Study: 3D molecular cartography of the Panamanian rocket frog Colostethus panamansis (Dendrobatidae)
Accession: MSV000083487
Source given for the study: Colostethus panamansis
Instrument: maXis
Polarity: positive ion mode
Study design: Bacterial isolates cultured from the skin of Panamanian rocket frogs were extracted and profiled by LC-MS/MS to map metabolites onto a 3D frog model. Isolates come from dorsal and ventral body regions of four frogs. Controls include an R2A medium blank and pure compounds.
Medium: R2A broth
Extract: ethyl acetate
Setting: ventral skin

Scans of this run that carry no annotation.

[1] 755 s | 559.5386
       m/z     Height
=====================
  103.0358         92
  110.9290         66
  114.0557         83
  117.0390         82
  154.9757         77
  164.9543         79
  187.1171         96
  192.1352         74
  199.9326         71
  204.0561         76
  207.0383         71
  209.1049         71
  211.9891        100
  217.0852         88
  221.0226         78
  227.2081         84
  246.0923         77
  283.0453         87
  287.2737         81
  289.0067         72
  299.1427         68
  312.1837         75
  315.1958         67
  317.0255         80
  321.0840         77
  353.1890         74
  366.1335         82
  369.2031         85
  442.9944         84
  447.3095         84
  510.8451         72
  513.2357         77
  541.4702         86
  555.1718         68
  557.3604         67
  557.4104         77

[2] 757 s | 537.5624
       m/z     Height
=====================
  281.2939         17
  282.2810        100
  283.2798         21
  285.0485          4
  299.3041         23
  310.3118          4

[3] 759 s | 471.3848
       m/z     Height
=====================
  154.9705         42
  171.0325         42
  173.0788         57
  177.0454         39
  179.0437         39
  181.0981         41
  188.1039         44
  212.2414         55
  212.9713        100
  225.2267         51
  226.1118         44
  227.0849         48
  234.1137         56
  238.0746         47
  238.9461         46
  240.2280         47
  253.0993         60
  265.1007         39
  267.1758         40
  324.1100         39
  325.1584         39
  329.3085         39
  340.0871         47
  345.2991         39
  364.1123         49
  369.1900         39
  369.2949         57
  378.2289         47
  380.1990         41
  385.1791         55
  389.3308         39
  409.2774         52
  433.1830         43
  454.9870         61
  469.1992         89
  469.3502         53

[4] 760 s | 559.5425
       m/z     Height
=====================
  132.9872        100
  134.0314         46
  175.1492         51
  176.1116         56
  186.0543         47
  190.1557         51
  193.0766         52
  195.0063         44
  201.1296         68
  208.9952         54
  217.1066         93
  221.0855         56
  253.1236         46
  255.0379         69
  256.0918         45
  259.2379         54
  262.0011         51
  267.0917         77
  271.2012         44
  291.0544         57
  304.1313         45
  320.6861         46
  337.2031         52
  339.0077         48
  343.0594         56
  352.0976         47
  402.3081         52
  445.3842         45
  514.0781         46
  517.2923         65
  522.1923         46
  525.2711         73
  556.4680         62
  557.1946         44
  557.4094         61
  557.4834         44

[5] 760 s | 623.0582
       m/z     Height
=====================
  289.9456          5
  311.9418          7
  331.9586         13
  353.9575          5
  371.9637          6
  393.9741         27
  413.9805         11
  415.9718         19
  455.9811         24
  457.9838          5
  475.9944         23
  476.9933          5
  477.9853         44
  540.0043        100
  541.0080         12
  558.0134         34
  621.4196          5

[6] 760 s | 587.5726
       m/z     Height
=====================
  104.9956         60
  122.1039         66
  145.9810         59
  153.0563         94
  154.9727         70
  167.0780         76
  171.0353         63
  173.0793         63
  179.0685         57
  195.1050         73
  200.0205         70
  205.1218         59
  210.0132         73
  228.0957         63
  251.0730         58
  259.0739         73
  271.0632         74
  279.1630         56
  295.2268         58
  311.2992         74
  313.2198         75
  319.0331         69
  322.3040        100
  327.1752         70
  333.1116         63
  335.1415         70
  367.1654         72
  401.1858         62
  419.2827         67
  419.3468         64
  459.3492         73
  475.1733         77
  475.4340         55
  525.1899         59
  558.0151         90
  585.3733         59

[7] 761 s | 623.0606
       m/z     Height
=====================
  167.9957          5
  204.9729          9
  206.9716          7
  269.9381          7
  287.9439          9
  289.9446          9
  290.9268          9
  292.9189          5
  329.9509          7
  331.9519         11
  333.9461          5
  334.9409          5
  353.9606          8
  354.9384          6
  373.9684          7
  391.9723          5
  393.9719         40
  413.9768         15
  414.9667          9
  415.9743         24
  416.9691          5
  455.9869         20
  457.9952          8
  476.0018         19
  477.9924         56
  478.9869          9
  519.9992          5
  540.0108        100
  541.0002         16
  558.0207         38

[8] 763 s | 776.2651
       m/z     Height
=====================
  133.0832          6
  167.0568         16
  223.0620         33
  224.0651          8
  225.0616          7
  239.0990          8
  268.9781          6
  281.0441          6
  285.0135         15
  286.0072          7
  297.0853         15
  299.0631         47
  300.0626         12
  301.0653         10
  303.0253          7
  341.0208         11
  343.0126          8
  355.0699        100
  356.0695         34
  357.0726         26
  358.0671          6
  359.0297         32
  360.0309         12
  361.0266          7
  363.0030          5
  371.1042         22
  372.1058         20
  373.0750         10
  374.0745          8
  375.0825          7
  415.0353          6
  429.0888         25
  430.0831          7
  431.0927          5
  445.1265          6
  446.1372          6

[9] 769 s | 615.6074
       m/z     Height
=====================
  106.9675         16
  123.1163         21
  132.9811         19
  154.9634         16
  155.0731         22
  181.0835         16
  195.1006         18
  211.0280         17
  235.1001         20
  237.0993         15
  247.0572         19
  258.9793         20
  270.9634         20
  282.0970         16
  284.1157         22
  288.9213         15
  293.1715         15
  294.9814         17
  315.0297         17
  335.0678         18
  349.9001         19
  388.1120         17
  389.1066         18
  425.1041         15
  444.9913         18
  445.0987         15
  445.2858         15
  456.2810         17
  518.2998         19
  549.3752         18
  557.5157         24
  559.5220        100
  559.6108         23
  560.5278         26
  612.4182         19
  613.2474         27

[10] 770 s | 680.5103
       m/z     Height
=====================
  111.0472          4
  117.0909          4
  132.0999          4
  204.0209          4
  207.1124          4
  247.0971          4
  305.1196          4
  326.0680          4
  337.0222          5
  367.1683          3
  383.1458         10
  432.2285          3
  435.1179          4
  439.1947         15
  440.2019          5
  440.2305          4
  495.2665        100
  495.4049          4
  496.2690         27
  551.3263         78
  552.3246         29
  553.3438          8
  559.5019          4
  607.3901         53
  608.3939         24
  609.3822          5
  609.4105          6
  663.4547         42
  664.3926          4
  664.4602         12
  665.4586          6
  677.4377          4
  677.4885          5
  678.4360          6
  678.4826          5
  678.5460          4

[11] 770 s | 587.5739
       m/z     Height
=====================
  120.0823         81
  136.0557         62
  139.1097         92
  176.9744         67
  186.2084         64
  191.0626         91
  199.1155         64
  207.0397         85
  217.0783         69
  232.0836         64
  235.1442         99
  236.9964        100
  244.1313         83
  246.9928         62
  250.9824         61
  253.3142         67
  255.1207         68
  263.0802         65
  271.1059         74
  274.1770         71
  280.1727         72
  283.2671         73
  289.2167         69
  315.0471         82
  330.1780         68
  355.1158         64
  391.9620         62
  419.2598         73
  512.9226         67
  527.4576         69
  531.3762         72
  542.2772         70
  543.9681         66
  548.0761         70
  558.0211         76
  560.0171         68

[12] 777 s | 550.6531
       m/z     Height
=====================
  121.0996         53
  123.0879         68
  133.0891         60
  133.9935         80
  154.9709         74
  165.0927         54
  177.1629         52
  181.2146         60
  217.1275         50
  229.0317         59
  233.0331         59
  272.0808         50
  273.1043         54
  281.9465         68
  283.9471         77
  292.0229         62
  296.9363         60
  298.3486        100
  299.9201         51
  307.0515         51
  313.0272         58
  325.0110         62
  327.1715         51
  329.2595         61
  333.1352         51
  334.1926         54
  337.0048         50
  339.2858         65
  350.0401         53
  359.0394         51
  447.3464         55
  530.1061         64
  531.2339         60
  534.1800         54
  547.3708         71
  547.4203         53

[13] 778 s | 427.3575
       m/z     Height
=====================
   99.0456         53
  109.0996         41
  123.1148         38
  124.0883         39
  129.9292         36
  163.0278         33
  177.0234         45
  177.1641         42
  183.0867         54
  185.0149         33
  209.0845         65
  213.0864         35
  226.1757         40
  231.0376         55
  235.0185         46
  237.1175        100
  239.0952         42
  244.9962         41
  252.1645         51
  260.0417         37
  271.1259         35
  279.1512         47
  289.1303         40
  298.1645         52
  307.2629         41
  310.2367         35
  334.2145         36
  341.2082         40
  349.1555         41
  363.0817         53
  379.2038         40
  382.2282         37
  382.2690         64
  407.3017         35
  425.2663         33
  425.4202         61

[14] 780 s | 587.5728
       m/z     Height
=====================
  107.0870         56
  125.0160         53
  133.0898         80
  137.0587         65
  150.0440         59
  157.0710         44
  175.0383         48
  176.0610         64
  185.0140         59
  189.0454         48
  191.0236         60
  211.0868         46
  235.0751         46
  263.0415         47
  271.2617         50
  273.0054         43
  279.9435         41
  284.1366         41
  291.1293         40
  309.1629         40
  317.0065         67
  346.1037         44
  391.0354         42
  391.1598         50
  402.1165         46
  416.9714         46
  436.8175         41
  441.1684         51
  451.2836         48
  455.9547         40
  457.2440         42
  459.3709         43
  531.4574         40
  558.0013         58
  584.2583        100
  585.4516         58

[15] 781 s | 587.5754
       m/z     Height
=====================
  115.0758         38
  125.9888         25
  137.0589         34
  154.9667         33
  159.0657         26
  165.0632         29
  180.9136         27
  187.0101         29
  200.1123         39
  211.1012         31
  229.1613         26
  230.1199         37
  240.1353         31
  251.0350         25
  255.9247         25
  266.1094         25
  294.1939         26
  305.2259         32
  314.0991         33
  315.0443         38
  316.9984        100
  327.1350         25
  335.1443         35
  354.1047         34
  357.1610         28
  395.2147         30
  399.0392         40
  429.2889         29
  488.3023         25
  493.2605         27
  528.2415         37
  532.3747         29
  573.4155         26
  584.3821         28
  584.5472         36
  585.4587         32

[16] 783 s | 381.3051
       m/z     Height
=====================
  119.0883         12
  126.0924         29
  155.1176          9
  166.0888          9
  167.0941         12
  169.1073         10
  178.1198         25
  181.1032          9
  193.0517         11
  194.0702         11
  212.2067          8
  225.1590         12
  226.0804         10
  234.1161         20
  235.0842          9
  236.1208         26
  237.0026         10
  249.1003         14
  255.0437         11
  263.1320         13
  263.1703         22
  279.0121         12
  279.1615         39
  280.1717         13
  280.1938         11
  281.2892         10
  291.1317         10
  291.1739        100
  292.1781         17
  293.1876         16
  294.1802          9
  322.2092         14
  336.2250         80
  337.2298         15
  379.1713         12
  379.2401         10

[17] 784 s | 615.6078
       m/z     Height
=====================
   97.0655         23
  104.9913         21
  132.1014         25
  139.1069         23
  154.9715         72
  184.0444         18
  194.9522         20
  196.0000         20
  219.0351         17
  221.0351         21
  236.9988         27
  241.1217         17
  251.0822         18
  269.1342         40
  273.0051         30
  286.0666         21
  332.9673         17
  355.2556         18
  358.0333         18
  363.0177         20
  370.0928         27
  374.0995         23
  391.2285         17
  407.1320         18
  407.2133         25
  417.3156         20
  465.2219         17
  471.2936         19
  492.2121         18
  502.2271         19
  518.2867         19
  548.9877         19
  550.7614         17
  558.1384         19
  559.5208        100
  613.2864         20

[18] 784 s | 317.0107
       m/z     Height
=====================
  110.0939          4
  124.0361          4
  137.0901          4
  149.1273          4
  151.1255          4
  155.9700          5
  184.1004          6
  194.9664          6
  200.1113          4
  209.0657          5
  210.0923          3
  212.9657          6
  215.0107          4
  219.1284          5
  220.0469          4
  229.1147          5
  252.0874          4
  254.0966          4
  258.9734          5
  263.2607          5
  266.1385          4
  273.0065        100
  274.0099         22
  275.0072         11
  315.0432         10
  315.1765          8

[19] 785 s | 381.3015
       m/z     Height
=====================
   95.0856         12
   98.0613          9
  112.0778         13
  126.0975         22
  154.0882         10
  164.0722          9
  166.0854          9
  178.0869         10
  178.1237         14
  182.1127         19
  203.0434          9
  206.1159         21
  208.1085         12
  225.1637         15
  234.1120         67
  236.1257         13
  237.0052          9
  242.1439          9
  265.1479          9
  279.1194         10
  279.1801         14
  280.1491         10
  282.2705         10
  291.1696         90
  292.1636         10
  299.2118          9
  306.1334          9
  308.2021          9
  320.1149         10
  320.1438          9
  322.0722          9
  336.2284        100
  337.2318         32
  338.2313          9
  364.2502         11
  379.2352         22

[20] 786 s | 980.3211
       m/z     Height
=====================
  149.0448         14
  167.0546         26
  207.0340          8
  221.0840         43
  222.0782          9
  225.0514         23
  226.0411          9
  239.0948         57
  240.1027         14
  241.0865          9
  281.0540         19
  285.0075         10
  295.1038         13
  296.1049          8
  299.0631         92
  300.0610         22
  301.0628         12
  317.0004         18
  341.0194         18
  355.0695        100
  356.0683         19
  357.0706         13
  359.0267         46
  360.0320         24
  361.0186         20
  374.0855          8
  375.0738         11
  415.0348         21
  419.0043          8
  429.0906         47
  430.0898         22
  431.0818         20
  475.0009          9
  503.1050         29
  504.0993         15
  505.1107          9

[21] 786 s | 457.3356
       m/z     Height
=====================
  101.9608         34
  121.0657         37
  123.0417         52
  123.1215         49
  157.0729         44
  164.1389         37
  169.0498         36
  190.9711         40
  194.0176         45
  196.1349         37
  215.1784         31
  231.0778         43
  237.0805         35
  250.1552         42
  253.1419         33
  271.0276         35
  275.0155         31
  275.1718         72
  283.1114         34
  290.1121         36
  297.0913         34
  308.1412         32
  325.1536         37
  326.1849         32
  331.0680         38
  332.1888         38
  337.0870         40
  341.0583         49
  355.2837         36
  359.1517         42
  399.3060        100
  411.2647         59
  414.2606         32
  454.2326         35
  455.3089         32
  455.3804         34

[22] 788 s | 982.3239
       m/z     Height
=====================
  149.0450         20
  167.0551         42
  221.0855         20
  225.0420         33
  239.0953        100
  240.0968         12
  241.0956         16
  281.0530         16
  282.0486         10
  285.0055          9
  295.0984         20
  296.0994          8
  299.0648         95
  300.0617         28
  301.0598         17
  313.1125         10
  314.1184         10
  316.9952         18
  341.0188         14
  355.0693         83
  356.0719         37
  357.0689         16
  359.0264         44
  360.0305         20
  361.0289         15
  369.1231         11
  373.0847          8
  415.0443         37
  416.0356         15
  429.0872         65
  430.0931         23
  431.0904         26
  432.0841         10
  503.1089         40
  504.1025         18
  505.1059         10

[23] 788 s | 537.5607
       m/z     Height
=====================
  106.0554          4
  141.1877          3
  184.9784          6
  251.1246          3
  267.0908          4
  273.0059          4
  273.0693          3
  273.1118          4
  281.2893          6
  282.2802        100
  283.2824         23
  284.2903          4
  296.1522          3
  299.3068         17
  300.3054          4
  307.1205          3
  333.2922          3
  396.2473          3
  419.2795          3
  421.1573          3
  475.2084          4
  534.5050          4
  535.2825          4

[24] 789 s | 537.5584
       m/z     Height
=====================
  115.0764          4
  133.0829          5
  150.0169          4
  151.0825          4
  154.9628          5
  175.0348          4
  196.1183          3
  209.1578          3
  212.9780          6
  235.1314          7
  236.0013          3
  252.1361          4
  260.1403          4
  265.1415          4
  280.1436          6
  281.1358          6
  281.2955         10
  282.2796        100
  282.3300          5
  283.2779         18
  295.0551          4
  299.3033          7
  300.3015          5
  304.0946          4
  315.0021          3
  316.9950          7
  376.2017          3
  381.2798          4
  416.3143          3
  461.2731          4
  470.3624          3
  503.3711          3
  535.3174          4

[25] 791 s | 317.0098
       m/z     Height
=====================
  102.0573          8
  114.0531          6
  140.0324          5
  154.0905          4
  154.9660         11
  154.9989          4
  185.0291          6
  194.9571          6
  202.1330          5
  217.1256          4
  220.0389          4
  233.0204          6
  253.1554          4
  259.1920          4
  273.0058        100
  273.0907          5
  274.0110         20
  274.9935          8
  276.0019          7
  315.1831          5

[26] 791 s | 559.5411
       m/z     Height
=====================
  113.0914         30
  121.0634         37
  123.0141         35
  152.1087         29
  169.9899         28
  173.0715         29
  197.0521         41
  204.0687         33
  227.1287         28
  231.0546         32
  233.1584         28
  239.0920         41
  256.1386         36
  265.1013         35
  287.9475         31
  291.0160         51
  300.0711         33
  307.3087         33
  315.0206         28
  316.9973        100
  318.0003         43
  318.2376         28
  354.9024         47
  361.1931         28
  379.2195         28
  401.2980         29
  427.0850         31
  441.1853         37
  442.2632         30
  465.1700         30
  483.4408         30
  485.1904         32
  499.2332         35
  525.2599         29
  557.2819         60
  557.4238         71

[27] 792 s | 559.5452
       m/z     Height
=====================
  118.9715         21
  177.0210         19
  182.9613         15
  204.0648         17
  215.1980         14
  219.2094         14
  221.0672         14
  231.2274         14
  235.0878         16
  237.1095         21
  241.0052         16
  244.0177         19
  247.9901         17
  270.9243         15
  272.9901         21
  279.1374         30
  281.1351         17
  285.0089         14
  293.0373         15
  316.9965        100
  329.1056         15
  339.2206         15
  355.0636         23
  396.2656         16
  396.9894         17
  416.0920         14
  427.1947         15
  469.3002         14
  472.5051         14
  515.3214         19
  519.1417         15
  527.1934         15
  556.2500         17
  557.2988         21
  557.4104         25
  557.4423         41

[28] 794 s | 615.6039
       m/z     Height
=====================
   97.0667         24
  101.0710         27
  113.0618         41
  124.0835         41
  164.9886         24
  182.0867         30
  189.0493         24
  189.0954         36
  209.0905         25
  236.1398         34
  240.9987         24
  256.1223         27
  258.9789         55
  267.1488         39
  271.1585         25
  273.0117         51
  290.2201         29
  301.0608         31
  310.3062         34
  313.0365         27
  313.1223         29
  316.9934         78
  331.1248         34
  355.1543         31
  358.2423         30
  364.1497         27
  407.1919         31
  443.1516         27
  503.2885         37
  523.2418         25
  559.1910         28
  559.5153        100
  560.5164         33
  583.4443         24
  613.3482         25
  613.4708         25

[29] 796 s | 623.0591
       m/z     Height
=====================
  123.0796          9
  125.9948         10
  190.9793          8
  268.9849         10
  274.9300         11
  275.0064          8
  287.9473         15
  288.0216         13
  290.9258         12
  291.9389         13
  296.0521          8
  297.0573          8
  309.1309          9
  313.2589         10
  329.9577         12
  331.9488         14
  333.9583         20
  337.1035          9
  348.0089          8
  351.9596         13
  389.2290          8
  393.9737         36
  411.9730          9
  415.9730         37
  455.9858         33
  473.3359          9
  475.9942         18
  477.9905         53
  495.9942         10
  520.0107          9
  540.0070        100
  541.0078         26
  542.0142         14
  558.0237         29
  621.0192         10
  621.4245         14

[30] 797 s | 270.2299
       m/z     Height
=====================
   98.0588         13
   99.0660          5
  105.0678          3
  110.0681          5
  112.0773          5
  123.1160          4
  126.0899          3
  132.0409          5
  138.0940          9
  140.1082         45
  141.1101          4
  165.0928          3
  167.1200         10
  168.1020         57
  169.0854          8
  174.0771          4
  177.0976          4
  179.1187          8
  180.1015          3
  184.1009          3
  186.1069          5
  207.1510         18
  211.1172          4
  218.1628          5
  224.1272          8
  225.1599        100
  226.1568         27
  227.1474          4
  227.1734          4
  229.1255          4
  230.1382         10

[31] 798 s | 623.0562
       m/z     Height
=====================
   98.9218          7
  114.0920          8
  204.9711          9
  207.9790          6
  233.0351          8
  235.1300          7
  248.0349          6
  248.9224          7
  248.9776          8
  285.9512         11
  289.1450          6
  289.9450          8
  290.9323          8
  291.9310          7
  311.9515          9
  316.9973          9
  331.9530         19
  351.1369          7
  351.9628         10
  371.9686         11
  373.9674          6
  393.9716         20
  411.9753         11
  413.9762         19
  415.9828         16
  455.9926         20
  457.9916         12
  475.9881         20
  477.9862         34
  478.9767         10
  504.3202          6
  540.0070        100
  541.0007         12
  558.0134         23
  568.2125          7
  621.4099          8

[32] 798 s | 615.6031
       m/z     Height
=====================
  109.0638         29
  132.9900         31
  170.9432         22
  175.1265         27
  180.9800         23
  181.0857         23
  197.0749         22
  210.0086         22
  210.0495         22
  225.0999         25
  227.0502         29
  229.0449         24
  253.1139         22
  267.1261         24
  274.0057         23
  279.1507         22
  281.0661         32
  283.0168         31
  301.2127         50
  318.0072         23
  324.1437         23
  329.0947         22
  345.9867         29
  372.4445         29
  422.0910         26
  426.0595         29
  445.2487         22
  471.1624         24
  492.9605         22
  516.4436         22
  526.0673         23
  559.5233        100
  560.5192         35
  574.4617         23
  613.1556         22
  613.3058         32

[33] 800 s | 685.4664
       m/z     Height
=====================
  155.9666         69
  158.9722         90
  189.0620         72
  198.0482         59
  218.1058         60
  219.0580        100
  222.1181         61
  223.0645         77
  243.0248         74
  243.0671         66
  249.1196         69
  251.9836         61
  258.9776         60
  261.1394         63
  275.1163         87
  300.0348         62
  317.0029         97
  329.1218         62
  329.3380         89
  361.0266         85
  362.0632         59
  370.2598         63
  371.1601         62
  373.2308         66
  400.1858         62
  409.2328         67
  413.1909         69
  417.2410         71
  431.2777         72
  449.1126         61
  497.2805         61
  584.2716         59
  616.4620         66
  625.3052         96
  671.4885         71
  682.2606         79

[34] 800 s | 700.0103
       m/z     Height
=====================
  117.0934         41
  131.1044         32
  147.0899         27
  151.0733         27
  157.1022         31
  175.1373         44
  186.1208         65
  209.0816         31
  213.1370         30
  215.1431         35
  233.1732        100
  238.9481         28
  251.1286         33
  282.0487         34
  283.1572         36
  286.1552         37
  291.2085         37
  292.1299         29
  311.2961         30
  313.1954         42
  320.9530         31
  331.2138         27
  338.9093         32
  355.0719         44
  367.0241         27
  389.2411         54
  391.2208         31
  394.1063         30
  455.1838         31
  585.0483         29
  669.4404         36
  679.4567         30
  696.6740         27
  697.3359         53
  698.1672         31
  698.2708         31

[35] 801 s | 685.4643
       m/z     Height
=====================
  102.0948         59
  124.0890         38
  127.0740         47
  131.0141         49
  156.1842         42
  193.0455         48
  217.1078        100
  223.0159         92
  225.0506         67
  239.1082         57
  258.9423         49
  258.9772         60
  283.2640         42
  289.2229         42
  298.0467         46
  305.2373         52
  309.0910         44
  337.0206         44
  340.1156         42
  347.2160         40
  353.1587         42
  356.0751         50
  356.0996         39
  382.1505         41
  386.2328         49
  393.2967         39
  424.9406         42
  442.2144         81
  453.1300         41
  458.2073         42
  473.1638         44
  505.2964         44
  559.5151         54
  600.3151         41
  640.2791         39
  683.2836         44

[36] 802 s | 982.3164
       m/z     Height
=====================
  149.0445         14
  167.0544         51
  207.0352          7
  221.0836         20
  225.0447         42
  226.0393         13
  227.0379          8
  239.0955         78
  240.0972         23
  281.0486         24
  285.0034          8
  295.1032         10
  296.1048          7
  299.0609        100
  300.0674         21
  301.0619         15
  313.1142          8
  341.0168         14
  344.9806          8
  355.0703         79
  356.0741         28
  357.0700         22
  359.0287         80
  360.0299         21
  361.0278         13
  373.0805          8
  415.0386         23
  416.0375          7
  417.0338         11
  419.0027          8
  429.0890         61
  430.0908         28
  431.0859         24
  503.1104         31
  504.1098         20
  505.1030         11

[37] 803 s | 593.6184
       m/z     Height
=====================
  118.9692          9
  131.0053          6
  135.1183          6
  142.9378          6
  154.9682          9
  160.0301          6
  186.0236          8
  189.1214          7
  195.1026          5
  210.0185          8
  211.1073          8
  213.9551          6
  230.9850          6
  236.9926         10
  243.1789          7
  283.2739          6
  309.3208          7
  310.1985          5
  310.3111        100
  310.3777          6
  311.2894          9
  317.0728          6
  327.3427         21
  328.3343         13
  334.9910          5
  361.0435          7
  368.1106          7
  392.0396          6
  402.1845          7
  403.2621         13
  409.2985          6
  423.2485          6
  497.2452          7
  531.3250          6
  559.4936          7
  577.9814          7

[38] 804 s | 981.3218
       m/z     Height
=====================
  149.0469         15
  167.0552         30
  221.0853         12
  222.0825          6
  225.0417         30
  239.0965         82
  240.0970         22
  281.0536         18
  282.0528         12
  285.0088          8
  295.1063         22
  299.0622        100
  300.0652         38
  301.0623         18
  317.0777          7
  341.0157         17
  344.9748          8
  355.0698         80
  356.0700         41
  357.0689         21
  358.0620          6
  359.0284         53
  360.0278         13
  361.0208          9
  373.0834          7
  375.0836          6
  415.0433         30
  416.0377         11
  429.0906         67
  430.0880         29
  431.0901         18
  489.0504          7
  503.1057         34
  504.1110         18
  505.1047         13
  563.0667          7

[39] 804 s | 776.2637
       m/z     Height
=====================
  167.0556         21
  223.0645         23
  224.0669         12
  225.0448          5
  266.9982          4
  268.9785          4
  281.0475          7
  285.0131         18
  286.0142          6
  287.0068          4
  297.0812         11
  299.0632         46
  300.0660         11
  301.0614          9
  341.0202          7
  342.0175          4
  343.0084          4
  345.9771          4
  355.0713        100
  356.0707         20
  357.0698         18
  359.0310         31
  360.0360          9
  361.0319          7
  371.1021         41
  372.1016         14
  373.0890          8
  374.0883          7
  375.0773          4
  415.0445          4
  429.0901         29
  430.0927          9
  431.0814          6
  445.1181          5
  446.1270          5
  503.1083          6

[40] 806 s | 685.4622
       m/z     Height
=====================
  174.0069         39
  175.0272         29
  180.9689         30
  194.0281         36
  209.0785         41
  210.0101         29
  223.0940         32
  229.0128         33
  238.0979         25
  255.1184         26
  293.1481         31
  330.0267         28
  337.2341         35
  357.0867         36
  364.2359         31
  370.1064         29
  374.1396         27
  383.1128         34
  423.1011         29
  440.2771         26
  475.3363         26
  481.0843         26
  496.2806         73
  497.2749         47
  551.3290         28
  552.3368         84
  553.3386         77
  554.3455         32
  605.0999         29
  608.3948        100
  609.4111         37
  615.0004         28
  625.5038         30
  626.2629         25
  665.4443         32
  683.2593         37
